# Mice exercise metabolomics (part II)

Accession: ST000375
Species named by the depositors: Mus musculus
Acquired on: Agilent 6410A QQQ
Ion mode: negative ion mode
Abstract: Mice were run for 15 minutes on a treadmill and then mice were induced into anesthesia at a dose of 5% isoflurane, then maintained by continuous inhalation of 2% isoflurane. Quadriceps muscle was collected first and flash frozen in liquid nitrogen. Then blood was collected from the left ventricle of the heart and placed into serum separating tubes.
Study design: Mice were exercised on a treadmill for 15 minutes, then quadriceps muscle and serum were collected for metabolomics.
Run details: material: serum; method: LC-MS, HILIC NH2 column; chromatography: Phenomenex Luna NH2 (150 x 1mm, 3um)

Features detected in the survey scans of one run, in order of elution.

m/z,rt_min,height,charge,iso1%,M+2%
199.810,17.34,1.4e3,-,-,-
270.935,17.34,7.4e2,-,-,-
289.036,17.36,1.1e3,-,-,-
193.056,17.36,9.2e2,-,-,-
256.239,17.36,8.6e2,-,-,-
235.186,17.36,6.8e2,-,-,-
366.898,17.38,1.6e3,-,-,-
289.914,17.38,1.3e3,-,-,-
174.957,17.41,1.9e3,-,-,-
257.822,17.41,1.4e3,-,-,-
314.908,17.43,1.2e3,-,-,-
257.930,17.43,9.9e2,-,-,-
195.037,17.43,7.4e2,-,-,-
440.874,17.44,7.3e2,-,-,-
257.926,17.46,1.3e3,-,-,-
176.045,17.46,1.2e3,-,-,-
293.895,17.46,7.7e2,-,-,-
474.842,17.46,6.6e2,-,-,-
209.067,17.46,6.6e2,-,-,-
259.924,17.48,7.9e2,-,-,-
477.263,17.48,6.8e2,-,-,-
311.911,17.49,9.6e2,-,-,-
198.955,17.49,8.9e2,-,-,-
489.279,17.51,1.3e3,-,-,-
212.932,17.51,8.1e2,-,-,-
249.039,17.53,1.6e3,-,-,-
115.078,17.53,1.1e3,-,-,-
289.911,17.53,1.1e3,-,-,-
635.357,17.54,1.0e3,-,-,-
171.141,17.54,8.5e2,-,-,-
276.933,17.54,7.0e2,-,-,-
257.821,17.56,1.1e3,-,-,-
601.320,17.56,8.1e2,-,-,-
129.091,17.56,7.0e2,-,-,-
587.311,17.56,6.9e2,-,-,-
199.807,17.58,1.7e3,-,-,-
136.893,17.59,1.6e3,-,-,-
116.930,17.59,1.1e3,-,-,-
261.058,17.59,1.1e3,-,-,-
477.263,17.59,6.6e2,-,-,-
